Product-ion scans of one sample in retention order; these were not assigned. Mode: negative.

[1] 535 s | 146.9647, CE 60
61.9869 [1000]

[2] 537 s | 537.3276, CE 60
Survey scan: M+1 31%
61.9865 [639]; 78.9576 [780]; 96.9585 [1000]; 124.9097 [757]; 127.0717 [807]; 127.9762 [780]; 136.8960 [721]; 345.9907 [790]

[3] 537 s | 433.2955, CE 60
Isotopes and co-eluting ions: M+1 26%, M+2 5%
105.8489 [897]; 107.0888 [896]; 125.0879 [915]; 130.0620 [826]; 193.8958 [930]; 326.7900 [1000]

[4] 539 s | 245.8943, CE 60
61.9869 [1000]

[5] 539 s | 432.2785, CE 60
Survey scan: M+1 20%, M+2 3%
65.6716 [431]; 68.2797 [495]; 80.7040 [429]; 92.3423 [1000]; 105.7819 [425]; 107.0161 [710]; 129.6400 [498]; 145.5692 [422]; 348.3186 [503]; 423.2602 [533]

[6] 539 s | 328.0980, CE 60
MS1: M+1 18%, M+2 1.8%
68.9256 [54]; 88.1246 [56]; 99.0744 [54]; 99.9244 [1000]; 100.9246 [78]; 246.9793 [61]

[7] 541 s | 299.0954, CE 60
86.8901 [38]; 88.0389 [68]; 99.9243 [1000]; 115.9189 [104]; 116.9271 [906]

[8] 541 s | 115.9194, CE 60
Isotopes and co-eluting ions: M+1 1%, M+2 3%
99.9244 [1000]; 100.9245 [38]; 115.9193 [107]

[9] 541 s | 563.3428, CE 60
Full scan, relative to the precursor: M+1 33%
58.0425 [681]; 233.1613 [761]; 326.9629 [816]; 555.8537 [1000]

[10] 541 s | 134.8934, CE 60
99.9243 [1000]; 100.9247 [90]; 134.8934 [418]

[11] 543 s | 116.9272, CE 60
99.9243 [1000]; 100.9244 [118]; 116.9271 [127]

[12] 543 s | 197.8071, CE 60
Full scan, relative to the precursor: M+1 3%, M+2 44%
61.9868 [561]; 160.8414 [281]; 162.8380 [1000]

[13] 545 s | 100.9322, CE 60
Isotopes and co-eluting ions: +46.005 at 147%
79.9521 [136]; 100.9319 [1000]

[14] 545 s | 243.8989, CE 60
61.9869 [1000]

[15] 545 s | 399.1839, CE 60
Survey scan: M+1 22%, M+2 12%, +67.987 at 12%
62.0501 [63]; 71.0127 [69]; 99.9242 [1000]; 115.9192 [259]; 116.9271 [816]; 141.1885 [64]; 257.1438 [69]

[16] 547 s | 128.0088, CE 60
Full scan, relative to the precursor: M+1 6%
59.2998 [228]; 60.3947 [229]; 68.9899 [226]; 87.7271 [202]; 92.3419 [1000]; 96.2254 [242]

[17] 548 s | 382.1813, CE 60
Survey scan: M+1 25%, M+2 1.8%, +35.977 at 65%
51.0836 [119]; 56.6102 [106]; 92.3395 [150]; 92.3447 [300]; 99.9243 [1000]; 112.5555 [121]; 142.0149 [115]

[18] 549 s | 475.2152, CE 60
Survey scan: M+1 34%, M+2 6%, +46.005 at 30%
78.9575 [32]; 99.9244 [872]; 100.9244 [38]; 100.9320 [30]; 115.9193 [158]; 116.9272 [1000]; 117.9272 [46]

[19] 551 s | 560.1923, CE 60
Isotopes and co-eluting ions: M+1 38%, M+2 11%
61.9869 [77]; 89.1172 [38]; 99.9243 [839]; 115.9193 [196]; 116.9272 [1000]; 117.9268 [68]; 328.1443 [38]; 348.8088 [38]; 361.7113 [45]; 410.4484 [38]

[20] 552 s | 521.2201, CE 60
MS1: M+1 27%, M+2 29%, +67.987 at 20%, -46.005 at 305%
50.0053 [177]; 79.9558 [1000]; 99.9243 [319]; 115.9189 [209]; 116.9274 [253]; 173.0004 [203]; 283.8297 [252]; 375.2889 [338]; 379.8396 [190]; 450.8640 [196]

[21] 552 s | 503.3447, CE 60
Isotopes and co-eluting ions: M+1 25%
61.9869 [1000]; 99.9242 [46]

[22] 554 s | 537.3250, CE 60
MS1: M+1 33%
68.0580 [75]; 79.9557 [979]; 80.9637 [133]; 95.9507 [1000]; 96.9587 [666]; 162.8375 [393]; 267.9451 [91]; 378.0207 [90]; 409.3787 [113]

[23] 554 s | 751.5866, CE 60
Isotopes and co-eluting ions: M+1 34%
70.0669 [777]; 85.0100 [756]; 117.9214 [825]; 249.1028 [1000]; 275.0540 [770]; 371.0451 [843]; 445.3798 [878]; 451.3108 [794]; 592.8356 [893]; 690.8964 [911]

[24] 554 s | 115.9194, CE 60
99.9243 [1000]; 100.9245 [37]; 115.9193 [123]

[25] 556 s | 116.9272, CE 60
99.9243 [1000]; 100.9245 [110]; 116.9271 [131]

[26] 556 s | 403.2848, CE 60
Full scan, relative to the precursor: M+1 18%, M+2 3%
64.3601 [219]; 92.3429 [1000]; 92.4701 [231]; 234.0150 [245]; 235.0749 [229]

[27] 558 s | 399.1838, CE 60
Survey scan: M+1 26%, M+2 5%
99.9243 [1000]; 100.9244 [72]; 100.9315 [78]; 115.9192 [228]; 116.9271 [938]; 117.9273 [48]

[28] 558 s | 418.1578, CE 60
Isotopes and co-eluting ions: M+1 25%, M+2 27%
61.9868 [45]; 97.9297 [31]; 99.9243 [1000]; 100.9245 [39]; 118.8984 [471]; 134.8931 [36]

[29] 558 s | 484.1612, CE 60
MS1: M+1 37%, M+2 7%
61.9867 [138]; 99.9243 [1000]; 100.9318 [46]; 115.9190 [239]; 116.9270 [864]; 117.9272 [37]; 167.1268 [40]; 310.0741 [33]; 340.3951 [34]; 373.2915 [32]

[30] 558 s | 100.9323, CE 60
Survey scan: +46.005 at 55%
99.9243 [1000]; 100.9244 [94]; 100.9321 [59]; 100.9592 [25]

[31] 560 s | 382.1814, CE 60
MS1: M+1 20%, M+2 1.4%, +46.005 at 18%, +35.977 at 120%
99.9243 [1000]; 103.8533 [33]; 113.1175 [32]; 115.9194 [42]; 116.9268 [51]; 271.8924 [34]; 364.9074 [32]

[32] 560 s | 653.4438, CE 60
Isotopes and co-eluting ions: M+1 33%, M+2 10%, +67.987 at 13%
266.2358 [952]; 320.8066 [934]; 337.1992 [913]; 416.7736 [1000]; 492.4073 [943]

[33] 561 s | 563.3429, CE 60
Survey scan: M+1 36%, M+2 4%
61.8867 [658]; 110.9070 [753]; 114.9864 [697]; 208.1112 [721]; 320.3651 [685]; 499.5102 [818]; 521.2289 [1000]

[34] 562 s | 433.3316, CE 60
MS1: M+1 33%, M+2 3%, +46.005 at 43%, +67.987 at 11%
59.0123 [932]; 68.0207 [530]; 70.9252 [672]; 99.9242 [1000]; 116.9265 [689]; 429.9662 [712]

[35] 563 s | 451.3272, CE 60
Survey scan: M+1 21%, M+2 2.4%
59.9459 [362]; 61.9869 [1000]; 189.1731 [418]; 204.9203 [506]; 366.8156 [560]

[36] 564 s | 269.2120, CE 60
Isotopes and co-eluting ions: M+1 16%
52.0314 [204]; 58.0930 [203]; 69.3732 [225]; 92.1830 [219]; 92.3449 [1000]; 101.8110 [245]; 121.1876 [213]; 145.3148 [225]; 187.3089 [231]; 264.9549 [241]

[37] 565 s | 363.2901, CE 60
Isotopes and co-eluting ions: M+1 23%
51.1814 [657]; 52.8165 [690]; 68.3860 [728]; 69.5946 [695]; 79.2623 [890]; 79.4117 [812]; 81.0332 [933]; 85.4365 [822]; 169.2074 [1000]

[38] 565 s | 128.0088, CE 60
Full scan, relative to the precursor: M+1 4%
52.2198 [527]; 55.7105 [520]; 60.5231 [550]; 87.7966 [612]; 92.3442 [1000]; 109.6169 [549]

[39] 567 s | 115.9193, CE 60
99.9243 [1000]; 100.9244 [42]; 115.9193 [105]

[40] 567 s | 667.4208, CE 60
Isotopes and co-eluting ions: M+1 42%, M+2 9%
54.9882 [766]; 63.0897 [828]; 65.0395 [775]; 121.9729 [1000]; 175.8704 [977]; 434.4167 [941]; 442.3446 [900]; 462.3466 [997]

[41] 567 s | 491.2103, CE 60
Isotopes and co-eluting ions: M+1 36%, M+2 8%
99.9244 [1000]; 116.9272 [708]; 296.9205 [91]; 349.6932 [95]; 456.2130 [98]; 488.2999 [92]

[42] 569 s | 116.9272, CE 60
99.9243 [1000]; 100.9245 [117]; 116.9271 [118]

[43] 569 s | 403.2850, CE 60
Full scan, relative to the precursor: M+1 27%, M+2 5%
54.7935 [898]; 66.7988 [903]; 67.2747 [854]; 75.5552 [794]; 108.2389 [908]; 143.3809 [951]; 208.0905 [926]; 230.0650 [995]; 268.3147 [1000]; 344.4801 [969]

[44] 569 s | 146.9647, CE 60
61.9869 [1000]

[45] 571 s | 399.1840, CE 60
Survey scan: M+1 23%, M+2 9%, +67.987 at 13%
99.9242 [758]; 108.9181 [148]; 115.9194 [177]; 116.9272 [1000]; 208.0602 [160]

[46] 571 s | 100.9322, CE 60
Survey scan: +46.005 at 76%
99.9243 [1000]; 100.9245 [91]; 100.9321 [58]; 100.9594 [20]

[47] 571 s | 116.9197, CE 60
99.9243 [1000]; 100.9244 [137]

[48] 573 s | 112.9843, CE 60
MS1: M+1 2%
73.4706 [35]; 96.0381 [36]; 97.9298 [1000]

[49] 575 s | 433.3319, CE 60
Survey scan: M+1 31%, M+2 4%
62.1858 [240]; 85.1492 [256]; 87.9293 [226]; 92.3404 [1000]; 92.3458 [267]; 109.3389 [226]; 179.7495 [225]; 202.5069 [304]; 313.4489 [231]; 433.3312 [402]

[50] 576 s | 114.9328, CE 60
97.9299 [88]; 99.9244 [1000]

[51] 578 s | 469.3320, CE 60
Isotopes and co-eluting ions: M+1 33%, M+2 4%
61.9869 [385]; 205.1488 [409]; 277.1155 [438]; 310.3282 [449]; 391.3006 [767]; 469.3308 [1000]

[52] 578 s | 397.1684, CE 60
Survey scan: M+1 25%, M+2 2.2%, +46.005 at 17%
99.9243 [1000]; 100.9321 [38]; 115.9196 [164]; 116.9271 [930]

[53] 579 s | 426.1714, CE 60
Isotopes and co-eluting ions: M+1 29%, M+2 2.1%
53.1554 [66]; 72.3750 [57]; 75.3009 [54]; 85.3930 [61]; 92.3391 [148]; 92.3447 [176]; 99.9244 [1000]; 123.2518 [69]; 124.8847 [61]; 219.1063 [68]

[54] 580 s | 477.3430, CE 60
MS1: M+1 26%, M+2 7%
96.9585 [1000]; 167.9890 [448]; 293.3311 [510]; 314.2542 [510]; 432.9230 [520]

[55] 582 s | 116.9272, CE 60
99.9243 [1000]; 100.9244 [128]; 116.9271 [125]

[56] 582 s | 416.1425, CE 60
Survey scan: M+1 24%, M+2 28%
55.9914 [196]; 99.9242 [1000]; 106.9364 [193]; 193.8482 [207]; 303.8436 [196]

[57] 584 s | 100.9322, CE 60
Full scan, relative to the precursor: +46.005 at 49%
99.9243 [1000]; 100.9245 [82]; 100.9321 [52]; 100.9596 [21]

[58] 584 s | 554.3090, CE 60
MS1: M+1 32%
61.9868 [1000]; 127.0033 [894]; 174.1795 [933]; 535.2634 [798]

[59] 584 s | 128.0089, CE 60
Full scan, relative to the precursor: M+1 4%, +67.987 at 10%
54.3679 [681]; 85.7976 [623]; 92.3444 [1000]; 113.1062 [771]; 123.2932 [671]

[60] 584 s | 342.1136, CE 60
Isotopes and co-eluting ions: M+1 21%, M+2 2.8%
51.8100 [87]; 57.3477 [89]; 77.7793 [108]; 92.3393 [135]; 92.3446 [214]; 93.4413 [110]; 96.1724 [127]; 99.9242 [1000]; 119.0839 [119]

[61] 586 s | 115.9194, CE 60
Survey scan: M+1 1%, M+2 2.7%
99.9243 [1000]; 100.9244 [46]; 115.9193 [125]

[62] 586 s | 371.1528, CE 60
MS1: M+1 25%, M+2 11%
59.0124 [45]; 79.9556 [81]; 87.0741 [38]; 99.9243 [1000]; 115.9195 [94]; 116.9272 [959]; 143.0591 [38]; 233.1279 [44]; 261.8131 [41]; 271.7131 [41]

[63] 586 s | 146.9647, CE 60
61.9869 [1000]

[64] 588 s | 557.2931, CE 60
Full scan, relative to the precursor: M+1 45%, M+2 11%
79.9557 [199]; 99.9243 [381]; 100.9321 [109]; 115.9191 [1000]; 138.0563 [99]; 401.4924 [94]; 452.7826 [105]; 454.5005 [93]; 501.8793 [100]; 510.9003 [100]

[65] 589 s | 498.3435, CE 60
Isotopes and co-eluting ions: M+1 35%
58.9604 [44]; 59.9970 [45]; 61.9869 [1000]; 77.0777 [49]; 95.0395 [42]; 96.9581 [66]; 152.1002 [54]; 260.7564 [47]; 357.8593 [60]; 476.0614 [54]

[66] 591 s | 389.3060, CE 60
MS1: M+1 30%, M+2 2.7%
71.3718 [624]; 71.9916 [578]; 92.3398 [829]; 92.3443 [1000]; 120.6099 [667]; 132.2344 [659]; 137.6961 [604]; 153.6177 [638]; 165.4767 [594]; 221.7820 [729]

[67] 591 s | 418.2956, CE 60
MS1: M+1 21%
138.1098 [952]; 225.7784 [909]; 259.8907 [957]; 328.7483 [1000]; 393.9922 [929]

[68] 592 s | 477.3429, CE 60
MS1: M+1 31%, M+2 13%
74.0586 [236]; 96.9588 [1000]; 115.9196 [324]; 240.8383 [260]; 357.0505 [279]

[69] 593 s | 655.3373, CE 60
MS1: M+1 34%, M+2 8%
61.9869 [1000]

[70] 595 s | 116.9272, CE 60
99.9243 [1000]; 100.9244 [143]; 116.9269 [114]

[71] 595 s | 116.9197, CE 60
99.9243 [1000]; 100.9244 [141]

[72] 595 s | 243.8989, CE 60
61.9869 [1000]; 76.5731 [39]; 78.6663 [36]; 91.5218 [38]; 92.3410 [50]; 120.5262 [41]; 157.6280 [47]; 224.2041 [50]; 241.5809 [41]

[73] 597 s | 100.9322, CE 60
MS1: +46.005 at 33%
99.9243 [1000]; 100.9245 [91]; 100.9321 [55]; 100.9595 [16]

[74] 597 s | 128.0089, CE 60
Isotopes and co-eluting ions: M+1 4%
51.9998 [505]; 72.1404 [535]; 78.0034 [589]; 78.8686 [665]; 92.3420 [1000]

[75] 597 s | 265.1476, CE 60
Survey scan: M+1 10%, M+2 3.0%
61.9870 [62]; 79.9557 [203]; 95.9508 [37]; 96.9586 [1000]

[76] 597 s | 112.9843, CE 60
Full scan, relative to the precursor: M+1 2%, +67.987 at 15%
97.9298 [1000]

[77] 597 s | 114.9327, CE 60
97.9299 [75]; 99.9244 [1000]

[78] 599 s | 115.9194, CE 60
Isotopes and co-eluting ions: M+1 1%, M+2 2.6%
99.9243 [1000]; 100.9245 [46]; 115.9194 [138]

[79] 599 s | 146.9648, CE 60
61.9869 [1000]

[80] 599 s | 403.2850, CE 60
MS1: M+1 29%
60.9249 [85]; 121.0646 [652]; 149.0594 [1000]; 194.9088 [92]; 338.1241 [93]; 363.4012 [119]

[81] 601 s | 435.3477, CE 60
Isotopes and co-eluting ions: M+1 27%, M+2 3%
65.9694 [397]; 81.0331 [1000]; 186.9446 [422]; 363.7392 [407]; 382.6505 [505]; 392.6757 [463]; 435.3498 [444]

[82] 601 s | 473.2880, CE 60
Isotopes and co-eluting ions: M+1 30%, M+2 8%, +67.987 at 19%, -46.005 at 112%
122.0363 [993]; 161.1138 [786]; 201.2509 [744]; 394.3184 [1000]

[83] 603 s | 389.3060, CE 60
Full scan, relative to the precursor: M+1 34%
83.6337 [1000]; 92.0532 [919]; 92.3057 [945]; 92.3445 [916]; 104.6549 [1000]; 226.0519 [928]

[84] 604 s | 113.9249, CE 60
97.9298 [1000]; 113.9248 [109]

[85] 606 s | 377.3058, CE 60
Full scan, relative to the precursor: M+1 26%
55.9763 [707]; 61.9869 [771]; 78.0467 [745]; 81.0326 [950]; 114.9125 [902]; 232.1708 [1000]

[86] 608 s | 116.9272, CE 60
99.9243 [1000]; 100.9244 [155]; 116.9270 [126]

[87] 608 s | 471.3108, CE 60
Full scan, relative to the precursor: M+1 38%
246.8645 [738]; 269.9744 [826]; 347.1214 [708]; 417.9250 [1000]

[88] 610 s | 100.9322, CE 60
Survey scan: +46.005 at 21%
99.9243 [1000]; 100.9245 [94]; 100.9321 [54]; 100.9595 [13]

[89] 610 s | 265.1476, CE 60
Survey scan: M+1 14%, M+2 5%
61.9868 [127]; 79.9559 [250]; 95.9507 [40]; 96.9586 [1000]

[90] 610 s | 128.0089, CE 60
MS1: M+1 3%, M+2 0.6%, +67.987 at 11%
59.1567 [858]; 63.6036 [874]; 65.8942 [910]; 73.2784 [923]; 92.1984 [1000]

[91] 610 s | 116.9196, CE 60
99.9243 [1000]; 100.9244 [137]

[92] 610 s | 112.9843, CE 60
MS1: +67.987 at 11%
97.9298 [1000]

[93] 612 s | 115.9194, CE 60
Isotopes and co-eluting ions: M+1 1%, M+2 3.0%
99.9244 [1000]; 100.9245 [56]; 115.9193 [139]

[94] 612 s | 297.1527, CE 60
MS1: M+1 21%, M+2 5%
79.9558 [423]; 119.0488 [676]; 122.8646 [47]; 183.0111 [1000]; 187.2412 [48]; 234.0857 [40]

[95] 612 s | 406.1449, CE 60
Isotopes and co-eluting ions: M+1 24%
54.3318 [63]; 60.7000 [67]; 63.4314 [66]; 71.3392 [71]; 99.9243 [1000]; 186.6402 [79]; 206.1699 [91]; 273.3361 [100]; 355.6395 [80]

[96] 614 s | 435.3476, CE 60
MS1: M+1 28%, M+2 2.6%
61.9868 [835]; 91.0807 [708]; 176.0942 [881]; 342.7349 [1000]

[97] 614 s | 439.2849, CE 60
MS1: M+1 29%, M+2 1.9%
78.9575 [260]; 115.9193 [226]; 121.0646 [644]; 149.0594 [1000]

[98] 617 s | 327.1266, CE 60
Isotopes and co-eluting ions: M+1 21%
53.9709 [41]; 70.9224 [45]; 90.8865 [39]; 99.9242 [968]; 115.9194 [189]; 116.9271 [1000]; 117.9274 [45]; 118.8402 [39]

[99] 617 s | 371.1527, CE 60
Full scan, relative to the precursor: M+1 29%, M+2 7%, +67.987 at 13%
61.9867 [317]; 92.0975 [50]; 99.9242 [514]; 100.9321 [314]; 115.9191 [1000]; 234.7331 [52]; 274.2165 [64]; 286.1692 [55]

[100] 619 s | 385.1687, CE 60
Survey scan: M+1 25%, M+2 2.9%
99.9243 [1000]; 115.9192 [89]; 116.9272 [943]; 209.8049 [59]

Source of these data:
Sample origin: Rattus norvegicus
Mass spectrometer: Thermo Q Exactive Orbitrap
Material: feces
Time: 2 weeks
Dose: 100 mg/kg body weight
Health: CCl4-induced liver fibrosis
Sample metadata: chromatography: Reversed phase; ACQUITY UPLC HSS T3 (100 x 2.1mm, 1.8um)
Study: Bashaga Mongolian medicine anti-liver based on ' intestinal flora-tryptophan metabolism-liver axis ' Study on the mechanism of fiber action
Repository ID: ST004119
